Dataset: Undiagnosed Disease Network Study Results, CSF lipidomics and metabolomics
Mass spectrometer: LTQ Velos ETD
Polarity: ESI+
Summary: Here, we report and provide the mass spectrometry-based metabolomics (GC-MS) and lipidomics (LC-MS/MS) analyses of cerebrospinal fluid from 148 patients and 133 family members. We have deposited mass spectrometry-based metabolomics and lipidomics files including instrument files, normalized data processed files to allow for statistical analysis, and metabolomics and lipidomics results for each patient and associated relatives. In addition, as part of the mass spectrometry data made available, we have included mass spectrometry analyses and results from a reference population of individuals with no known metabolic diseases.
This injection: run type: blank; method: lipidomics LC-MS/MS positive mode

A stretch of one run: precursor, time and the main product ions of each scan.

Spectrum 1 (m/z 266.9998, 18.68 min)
+ (<8%): 150.0581; 165.1357; 221.1724; 224.1852
++ (8-33%): 123.1150; 167.1889; 169.1131; 185.0908; 190.2071; 195.1876; 203.1411; 206.2050; 207.0771; 209.1335; 225.0850; 231.1111; 235.1240
+++ (>33%): 249.2745

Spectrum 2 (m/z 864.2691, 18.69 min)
+ (<8%): 207.0326; 371.1039; 400.9891; 478.1371
++ (8-33%): 149.0455; 221.0849; 223.0653; 225.0446; 266.9999; 285.0107; 299.0631; 359.0302; 415.0387; 429.0894
+++ (>33%): 237.0804; 281.0524; 341.0192; 355.0710

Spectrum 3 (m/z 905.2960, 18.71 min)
++ (8-33%): 548.4592; 549.0867; 635.4778; 682.9949; 705.0665; 716.7079; 733.8103; 737.6682; 739.1700; 743.1090; 759.6619; 842.9602; 847.6448; 852.5117; 888.7347
+++ (>33%): 817.1564; 887.1849; 887.8867

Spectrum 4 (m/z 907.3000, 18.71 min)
++ (8-33%): 407.3595; 429.2717; 611.0864; 636.5327; 676.9335; 683.9561; 759.2889; 760.8786; 763.8055; 786.1349; 804.2889; 806.1454; 860.6048; 863.9950
+++ (>33%): 745.4745; 819.0784; 846.9493; 889.4268

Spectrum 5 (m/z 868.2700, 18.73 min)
+ (<8%): 358.0788; 359.1163; 373.0497; 431.1263; 432.1932; 447.1646; 449.1844; 505.2236; 506.1486; 507.1520; 579.1580; 581.1088; 817.6292
++ (8-33%): 355.0651; 356.1240; 357.0976; 833.2510
+++ (>33%): 819.1028

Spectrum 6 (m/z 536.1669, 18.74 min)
+ (<8%): 167.0559; 225.0443; 239.0957; 355.0703
++ (8-33%): 147.0662; 221.0851; 223.0644; 326.9669; 341.0190; 344.9775; 359.0300
+++ (>33%): 149.0453; 281.0522; 299.0626; 415.0381

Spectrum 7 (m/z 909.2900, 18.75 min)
+++ (>33%): 390.1101; 461.3613; 469.4518; 477.5574; 541.6769; 623.9517; 703.6932; 719.5453; 759.5510; 793.4768; 819.0864; 821.1694; 847.3988; 849.4407; 850.9557; 873.3284; 881.6367; 892.9812

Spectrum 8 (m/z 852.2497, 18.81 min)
+ (<8%): 147.0661; 147.8641; 207.0338; 363.6756; 371.1047; 436.0772; 550.1470
++ (8-33%): 149.0450; 223.0641; 225.0449; 266.9998; 299.0623; 359.0294; 429.0911
+++ (>33%): 281.0522; 285.0110; 341.0191; 355.0710

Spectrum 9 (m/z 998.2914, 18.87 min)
+ (<8%): 147.0661; 207.0330; 221.0850; 324.9879; 344.9796; 371.1034; 415.0396
++ (8-33%): 149.0455; 223.0646; 225.0438; 267.0000; 299.0627; 429.0906
+++ (>33%): 281.0522; 285.0109; 341.0192; 355.0711; 359.0300

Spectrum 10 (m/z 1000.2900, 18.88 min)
++ (8-33%): 149.0454; 225.0438; 266.9990; 282.0538; 283.0504; 286.0114; 299.0638; 342.0197; 343.0176; 360.0314; 361.0252
+++ (>33%): 281.0518; 285.0107; 341.0182; 355.0710; 356.0720; 357.0686; 359.0293

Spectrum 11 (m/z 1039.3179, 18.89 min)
++ (8-33%): 416.3359; 443.4644; 506.0402; 512.0062; 564.1270; 590.1339; 592.0370; 657.3171; 713.4244; 714.3354; 912.7499; 945.8539; 953.0877; 1020.6371
+++ (>33%): 817.2366; 950.7477; 998.1929; 1022.0778

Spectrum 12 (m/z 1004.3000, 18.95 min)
+++ (>33%): 968.5528; 969.2686

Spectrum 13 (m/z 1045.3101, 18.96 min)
+ (<8%): 424.3512; 451.6802; 453.2521; 723.4705; 732.0921; 788.1425; 810.1421; 833.6154; 875.5397; 906.2798; 957.0449; 1008.8768; 1012.0546; 1027.2007; 1028.3170
++ (8-33%): 1010.1241; 1029.2665
+++ (>33%): 994.1426

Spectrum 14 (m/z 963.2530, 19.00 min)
++ (8-33%): 341.1371; 355.1299; 725.2366; 877.5558; 904.3068; 928.7039; 931.3915; 933.1222; 941.6846
+++ (>33%): 281.0212; 429.1046; 503.2043; 905.4531; 927.5084; 944.8105; 945.6812; 946.9175; 955.8857

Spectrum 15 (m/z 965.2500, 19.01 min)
++ (8-33%): 281.0785; 429.2215; 503.2126; 668.8193; 705.2681; 790.0432; 803.0986; 804.0386; 929.7653; 947.5942; 948.7356; 949.4252; 951.1122
+++ (>33%): 505.1813; 743.1107; 744.1332; 877.1202; 878.1048

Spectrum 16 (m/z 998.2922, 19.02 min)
+ (<8%): 147.0656; 207.0330; 324.9881; 344.9752; 371.1050; 415.0384
++ (8-33%): 149.0451; 221.0846; 223.0644; 225.0434; 266.9999; 299.0625; 429.0898
+++ (>33%): 281.0520; 285.0106; 341.0186; 355.0709; 359.0293

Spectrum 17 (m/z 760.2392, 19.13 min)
+ (<8%): 147.0662; 184.0738; 207.0330; 371.1030; 415.0368
++ (8-33%): 149.0453; 223.0645; 225.0439; 266.9999; 281.0522; 285.0107; 299.0625; 341.0188; 359.0295; 429.0905
+++ (>33%): 355.0709

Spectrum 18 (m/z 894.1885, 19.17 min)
+ (<8%): 167.0562; 285.0099; 341.0200; 475.0018; 683.0121
++ (8-33%): 147.0662; 225.0437; 239.0962; 281.0522; 299.0619; 400.9858; 460.9523; 608.9900
+++ (>33%): 149.0454; 221.0851; 534.9720; 594.9389; 668.9572

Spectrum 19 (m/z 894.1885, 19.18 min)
+ (<8%): 757.0175; 771.1073; 857.7238; 859.9683; 877.8538
++ (8-33%): 861.1375
+++ (>33%): 845.0858; 859.1276; 877.0659

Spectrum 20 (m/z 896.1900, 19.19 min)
++ (8-33%): 147.0660; 225.0432; 239.0963; 281.0516; 299.0644; 460.9518; 462.9501; 534.9694; 535.9691; 536.9699; 594.9385; 595.9420; 668.9619; 669.9539
+++ (>33%): 149.0453; 221.0849; 596.9381; 670.9564

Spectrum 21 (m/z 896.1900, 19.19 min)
+ (<8%): 759.0355; 859.4839
++ (8-33%): 847.0298; 862.9970; 878.5104
+++ (>33%): 861.0685; 879.1465

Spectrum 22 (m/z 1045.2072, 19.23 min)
+ (<8%): 908.1136; 994.4548; 1010.1543
++ (8-33%): 1011.3962
+++ (>33%): 996.1249; 1012.1462

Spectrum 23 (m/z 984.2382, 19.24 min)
+ (<8%): 355.0585; 429.1518; 503.1762; 577.1901; 651.1558; 711.1700; 727.2426; 845.2346; 876.4167; 899.0779; 949.2772; 967.9591
++ (8-33%): 877.2852; 965.7187; 966.6143
+++ (>33%): 967.2629

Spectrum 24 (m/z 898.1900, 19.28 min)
+ (<8%): 761.1152; 775.1684; 790.6202; 791.3208; 848.4553; 861.6527; 879.6208; 881.9160
++ (8-33%): 849.2689; 862.5927; 865.0428
+++ (>33%): 863.2103; 881.0931

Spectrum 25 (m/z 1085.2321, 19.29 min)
++ (8-33%): 611.3773; 737.3383; 761.3860; 859.6718; 899.4606; 953.6964; 969.6375; 997.0267; 1022.4471; 1027.2708; 1039.1578; 1060.5499
+++ (>33%): 751.2886; 1000.3438; 1025.3097; 1053.5114; 1067.2737; 1067.9568

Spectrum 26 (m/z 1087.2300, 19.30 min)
++ (8-33%): 675.8486; 718.6141; 751.5118; 1009.5670
+++ (>33%): 511.1666; 559.3000; 597.1679; 803.2656; 833.6694; 859.2989; 903.3779; 937.3976; 955.5195; 986.3414; 1002.4336; 1005.8430; 1013.2067; 1027.7013

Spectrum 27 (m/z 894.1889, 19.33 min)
+ (<8%): 757.1877; 786.5367; 858.3653; 875.4293; 878.0849
++ (8-33%): 771.0764; 787.1826; 845.1918; 859.3226; 861.1481; 876.4828
+++ (>33%): 877.2098

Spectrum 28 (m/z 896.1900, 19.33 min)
+ (<8%): 773.2430; 788.4678; 846.5771; 847.2502; 860.5771; 863.1718; 877.3865; 880.0801
++ (8-33%): 789.1720; 861.3356
+++ (>33%): 879.0652

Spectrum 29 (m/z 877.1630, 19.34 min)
+ (<8%): 535.1520; 543.3998; 594.9284; 623.3534; 767.4804; 817.0936; 858.3053
++ (8-33%): 548.9227; 757.1067; 770.5096; 788.9938; 789.9766; 860.1578; 860.9609
+++ (>33%): 771.2458; 787.1010; 845.1893; 859.2396

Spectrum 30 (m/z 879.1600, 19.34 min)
++ (8-33%): 625.1542; 759.1586; 772.1793; 773.9518; 787.4839; 788.3451; 791.9391; 819.0369; 821.2084; 835.0212; 863.1820; 870.9667
+++ (>33%): 773.1077; 789.0935; 791.0604; 847.1457; 861.1187; 862.0612

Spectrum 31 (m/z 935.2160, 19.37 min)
++ (8-33%): 697.1921; 815.9495
+++ (>33%): 773.1920; 785.7109; 806.6795; 834.0308; 846.3710; 847.3171; 850.5110; 853.2170; 871.7073; 872.6705; 875.1627; 876.5118; 891.3200; 899.3378; 917.7109; 926.5637

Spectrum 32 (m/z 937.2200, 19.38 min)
+++ (>33%): 545.0530; 551.5734; 607.5057; 624.6386; 711.1921; 771.3789; 777.3582; 817.1893; 819.5737; 851.8997; 852.8922; 877.2805; 878.4183; 879.6044; 882.0510; 905.1440; 919.6182; 920.8501

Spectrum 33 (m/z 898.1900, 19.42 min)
+ (<8%): 774.2212; 789.0700; 849.1292; 863.0555; 865.2719; 879.5514; 882.3640
++ (8-33%): 775.1625; 790.2787; 791.1997
+++ (>33%): 880.5425; 881.1689

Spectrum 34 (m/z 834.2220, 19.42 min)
+ (<8%): 149.0453; 207.0332; 297.0836; 371.1021; 429.0904
++ (8-33%): 223.0645; 225.0438; 267.0000; 285.0108; 299.0626; 341.0190; 359.0301
+++ (>33%): 281.0522; 355.0710

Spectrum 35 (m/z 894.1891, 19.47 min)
+ (<8%): 757.1624; 785.9234; 845.1299; 859.2274; 861.1203; 877.8593
++ (8-33%): 771.1348; 787.1281; 875.9132
+++ (>33%): 877.0879

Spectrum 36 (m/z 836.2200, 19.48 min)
++ (8-33%): 224.0646; 225.0460; 267.0004; 282.0527; 283.0502; 285.0105; 286.0109; 299.0625; 301.0588; 341.0195; 342.0196; 343.0174; 359.0304
+++ (>33%): 223.0643; 281.0518; 355.0708; 356.0719; 357.0688

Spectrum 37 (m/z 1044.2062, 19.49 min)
+ (<8%): 905.2436; 906.1836; 936.8022; 960.4009; 970.7625; 980.1623; 985.4062; 987.1627; 993.1632; 1000.8555; 1026.8347; 1028.8933
++ (8-33%): 922.0373; 938.2800; 1009.6088; 1028.1068
+++ (>33%): 994.2977; 1010.3322

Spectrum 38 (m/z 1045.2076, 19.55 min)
+ (<8%): 745.7210; 917.4608; 941.2829; 962.0807; 987.2552; 994.9209; 998.1961; 1010.6899; 1013.1721; 1016.5497
++ (8-33%): 907.7570; 924.1102; 940.0521; 982.1915; 996.2391; 1029.3199; 1030.1199
+++ (>33%): 1012.0215

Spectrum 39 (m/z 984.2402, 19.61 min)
++ (8-33%): 147.0661; 223.0648; 225.0439; 266.9997; 285.0106; 299.0625; 359.0300; 415.0385; 418.9973; 534.9718
+++ (>33%): 149.0454; 221.0851; 281.0522; 341.0191; 355.0710; 400.9859; 460.9524; 475.0052

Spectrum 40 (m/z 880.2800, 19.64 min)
+ (<8%): 356.1016; 371.1311; 373.1216; 429.1694; 430.1371; 431.1459; 445.2264; 446.1754; 447.0851; 503.2051; 505.1081; 577.2972; 578.2830; 815.6010
++ (8-33%): 355.0241; 357.0364; 579.0731
+++ (>33%): 817.0484

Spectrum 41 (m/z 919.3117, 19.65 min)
+ (<8%): 221.0972; 535.0491; 549.1671; 623.1542; 669.1708; 683.0872; 697.1404; 743.1212; 763.2971; 833.8400; 856.8704; 859.1912; 861.4315; 901.1784; 901.9516
++ (8-33%): 757.1045
+++ (>33%): 831.2033

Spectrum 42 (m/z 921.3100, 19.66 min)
+ (<8%): 417.1815; 625.1826; 673.0070; 773.9833; 821.4576; 862.8419; 885.2291; 893.0141; 898.7658
++ (8-33%): 759.0389; 831.0685; 836.8482; 861.3937; 902.8203; 904.8943
+++ (>33%): 832.3528; 833.0742; 903.6971

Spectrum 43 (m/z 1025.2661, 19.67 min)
++ (8-33%): 943.2194
+++ (>33%): 579.2542; 839.6511; 840.9085; 875.1647; 905.5477; 937.0060; 938.0363; 939.5878; 940.3560; 941.5687; 964.8433; 966.5412; 967.4213; 980.9734; 989.6123; 1006.7250; 1007.7676

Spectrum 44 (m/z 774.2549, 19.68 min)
+ (<8%): 90.0205; 149.0465; 225.0454; 402.3582; 445.7719; 497.7939; 511.2350; 552.1085; 669.6815
++ (8-33%): 223.0647; 266.9989; 281.0524; 285.0107; 299.0625; 359.0291; 429.0887
+++ (>33%): 341.0185; 355.0711

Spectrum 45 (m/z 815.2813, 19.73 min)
++ (8-33%): 119.1259; 184.7991; 268.9399; 370.3228; 417.9798; 497.0558; 675.6492; 747.3264; 764.6904; 773.5251; 805.4260
+++ (>33%): 710.3346; 796.5830; 797.5858

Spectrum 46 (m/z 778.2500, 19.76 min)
++ (8-33%): 283.0276; 299.1505; 355.1252; 356.2056; 433.1071; 446.0748; 523.1187
+++ (>33%): 357.1432; 358.1108; 371.0598; 372.1456; 373.0813; 374.0722; 375.0765; 431.2045; 447.1172; 448.1624; 449.1605

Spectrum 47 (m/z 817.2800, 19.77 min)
+ (<8%): 489.0061; 534.9446; 549.0433; 563.0244; 594.9911; 730.1085; 759.0092
++ (8-33%): 623.0536; 697.0412; 726.4642; 728.9178; 757.3690; 799.0977; 799.7572; 800.7166
+++ (>33%): 711.0107; 727.0877; 785.1089

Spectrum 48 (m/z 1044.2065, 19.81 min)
+ (<8%): 763.2702; 905.1622; 919.5371; 920.9988; 937.3255; 959.3917; 991.8837; 993.9658; 1006.6661; 1009.9129; 1011.3273; 1025.9883; 1028.5072
++ (8-33%): 1027.1599
+++ (>33%): 993.1771; 1009.1512

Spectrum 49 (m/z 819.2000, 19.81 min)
+ (<8%): 221.1474; 610.9504; 624.0714; 698.1594; 711.1324; 731.1333; 787.6883; 802.5256
++ (8-33%): 625.1550; 699.0627; 712.1991; 727.0407; 728.2307; 803.2465
+++ (>33%): 713.1237; 729.1253; 787.0363; 801.1820

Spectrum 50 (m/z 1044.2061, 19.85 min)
+ (<8%): 907.0429; 937.9537; 939.0044; 941.1243; 961.3652; 994.0745; 1011.7981; 1013.0519; 1027.9979; 1029.9531
++ (8-33%): 1029.1152
+++ (>33%): 995.1609; 1011.0048

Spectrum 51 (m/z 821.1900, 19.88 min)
+ (<8%): 625.0814; 685.6124; 699.2598; 700.3268; 713.1197; 761.5709; 804.1146
++ (8-33%): 627.1624; 701.1442; 714.2189; 729.4042; 730.3452; 788.5411; 805.3148
+++ (>33%): 715.1863; 731.2205; 789.3608; 803.1705

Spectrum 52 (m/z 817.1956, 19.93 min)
+ (<8%): 221.1820; 355.0750; 548.9875; 563.1566; 725.6572; 728.7874; 757.3646; 798.3677; 800.6406; 801.2669
++ (8-33%): 623.0000; 697.0786
+++ (>33%): 711.0398; 727.1312; 785.0834; 799.2817

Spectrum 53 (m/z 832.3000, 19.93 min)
+ (<8%): 340.9876; 502.1128; 725.0444; 739.8757
++ (8-33%): 281.0190; 355.0767; 371.0237; 429.0728; 445.0074; 519.0297
+++ (>33%): 503.0735; 741.0676

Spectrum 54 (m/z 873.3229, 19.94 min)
++ (8-33%): 281.1689; 407.2753
+++ (>33%): 339.3884; 480.9282; 641.4413; 723.2596; 788.2239; 791.2208; 811.7429; 813.0530; 814.5681; 815.3572; 829.0980; 841.0477; 841.7172; 855.2644; 855.9597; 856.7573

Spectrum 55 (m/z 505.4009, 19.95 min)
++ (8-33%): 221.1434; 298.9959; 301.1042; 343.0203; 355.9733; 357.1874; 420.7275; 445.2470; 447.1335; 491.8393
+++ (>33%): 281.0431; 282.1323; 283.0008; 417.1233; 487.3701; 488.2915; 496.8835; 497.5587

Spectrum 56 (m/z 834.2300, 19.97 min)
+ (<8%): 282.0909; 283.0442; 355.0755; 429.1041; 430.1302
++ (8-33%): 281.1399; 431.1843; 503.1790; 504.1894; 711.2538; 727.2762; 741.5516; 785.2468; 799.3478; 801.1667
+++ (>33%): 505.1207; 743.0533; 817.1405

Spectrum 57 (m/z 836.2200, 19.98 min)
+ (<8%): 431.1492; 433.1155; 449.1350; 742.6042; 817.5543
++ (8-33%): 505.2227; 506.1002; 507.1241; 699.2521; 713.2178; 729.0524; 744.3647; 787.0972; 801.1083; 802.9797; 818.6760
+++ (>33%): 745.1526; 819.2844

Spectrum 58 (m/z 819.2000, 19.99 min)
+ (<8%): 535.0887; 597.0135; 712.1832; 727.2354
++ (8-33%): 221.0792; 625.3704; 711.3437; 728.3725; 730.9011; 734.2228; 759.4673; 800.7065; 803.3101
+++ (>33%): 698.9962; 713.1777; 729.2632; 787.1999; 801.4512

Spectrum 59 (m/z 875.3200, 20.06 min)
++ (8-33%): 311.3327; 517.3711; 555.5115; 725.2887; 771.2181; 791.3846; 801.7521; 817.5590; 831.8307; 840.6621; 850.2503; 858.9434
+++ (>33%): 790.3012; 815.0800; 815.8055; 839.2844; 856.9641; 857.8306

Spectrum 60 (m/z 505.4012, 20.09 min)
+ (<8%): 319.0944; 361.2693; 363.7034; 443.3111; 477.5276
++ (8-33%): 283.0923; 387.2099; 417.2322; 421.3523; 445.1941; 447.1837; 461.3477; 470.1894; 489.3674; 497.5269
+++ (>33%): 487.2567; 488.3853; 496.9061

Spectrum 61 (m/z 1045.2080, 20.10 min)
+ (<8%): 691.9093; 734.3569; 777.5947; 906.5553; 986.6049; 1015.2194
++ (8-33%): 833.1683; 907.2023; 937.5828; 961.4316; 981.2153; 988.0912; 1010.4462; 1027.7705; 1028.8688
+++ (>33%): 939.0398; 995.0781; 1011.1366

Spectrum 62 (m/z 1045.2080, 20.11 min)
++ (8-33%): 831.5247; 832.2495; 848.2352; 892.1863; 906.2593; 937.4098; 951.3845; 960.3345; 985.0139; 985.8840; 987.4833; 994.2769; 1001.2114; 1009.4536; 1027.2374; 1028.2372
+++ (>33%): 938.2032; 1010.2966

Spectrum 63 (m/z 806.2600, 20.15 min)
+ (<8%): 163.0609; 223.0646; 311.0989; 312.1007; 313.0970
++ (8-33%): 238.0806; 239.0766
+++ (>33%): 237.0801

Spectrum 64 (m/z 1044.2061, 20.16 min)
+ (<8%): 847.0807; 921.2060; 928.3119; 956.2153; 994.1004; 1009.8745; 1018.2646; 1025.8685; 1027.9073; 1035.1748
++ (8-33%): 831.1393; 905.1406; 959.1271; 992.5840; 1026.9680
+++ (>33%): 937.0466; 993.2767; 1009.0193

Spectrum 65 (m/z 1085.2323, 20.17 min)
++ (8-33%): 365.4214; 371.2556; 751.3152; 759.3316; 812.5460; 831.0869; 857.1345; 925.9795; 978.9034; 988.2184; 1014.2546; 1050.7026; 1070.1394
+++ (>33%): 815.7703; 1001.2007; 1025.7749; 1026.8879; 1068.5259

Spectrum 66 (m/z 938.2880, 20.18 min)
+ (<8%): 147.0663; 207.0330; 221.0847; 239.0956; 311.1007; 415.0360
++ (8-33%): 149.0452; 223.0636; 225.0436; 266.9999; 285.0105; 299.0624; 359.0296; 429.0904
+++ (>33%): 237.0802; 281.0518; 341.0191; 355.0710

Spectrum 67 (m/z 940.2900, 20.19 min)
++ (8-33%): 149.0451; 221.0844; 223.0646; 225.0434; 238.0811; 267.0002; 299.0626; 342.0191; 343.0153; 359.0291; 360.0320
+++ (>33%): 237.0800; 281.0518; 285.0102; 341.0169; 355.0710; 356.0726; 357.0692

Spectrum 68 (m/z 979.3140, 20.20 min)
++ (8-33%): 345.1736; 605.6062; 614.5772; 627.9589; 712.3669; 757.3804; 864.0411; 932.8973; 949.5208; 961.5505
+++ (>33%): 427.1830; 775.9930; 834.1625; 878.3527; 891.3138; 918.7443; 919.6646; 943.8146

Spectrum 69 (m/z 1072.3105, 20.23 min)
+ (<8%): 266.9894; 280.9366; 299.0416; 325.0882; 341.0823; 371.2285; 519.3043; 577.1050; 725.1007; 815.2938; 1037.7203
++ (8-33%): 355.1046; 429.0978; 445.0446; 503.1143
+++ (>33%): 1037.0972

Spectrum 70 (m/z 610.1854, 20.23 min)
+ (<8%): 147.0664; 225.0440; 326.9674; 344.9783; 356.0721; 418.9970
++ (8-33%): 149.0456; 239.0962; 267.0002; 281.0526; 285.0110; 299.0631; 400.9864; 415.0388
+++ (>33%): 221.0853; 355.0715

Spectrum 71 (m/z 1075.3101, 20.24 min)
+ (<8%): 280.9900; 284.8096; 300.3731; 344.1833; 357.2113; 503.1988; 504.2074; 505.1386; 579.1530; 653.2183; 1024.4575; 1038.2599; 1038.9921
++ (8-33%): 267.0725; 355.1293; 356.0590; 727.3951
+++ (>33%): 1040.0831

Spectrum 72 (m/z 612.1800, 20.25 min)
++ (8-33%): 149.0454; 222.0861; 223.0815; 239.0958; 266.9998; 268.9971; 281.0522; 283.0495; 285.0107; 287.0081; 299.0630; 301.0600; 402.9838; 417.0358
+++ (>33%): 221.0851; 355.0712; 356.0719; 357.0689

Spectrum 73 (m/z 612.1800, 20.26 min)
+ (<8%): 221.0814; 223.0659; 281.0620; 282.0353; 283.0302; 371.0966; 372.1594; 373.0739; 595.0466
++ (8-33%): 579.1396
+++ (>33%): 355.0934; 356.1098; 357.0606

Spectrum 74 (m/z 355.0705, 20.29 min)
+ (<8%): 268.9584; 339.0707
++ (8-33%): 284.9847
+++ (>33%): 267.0383
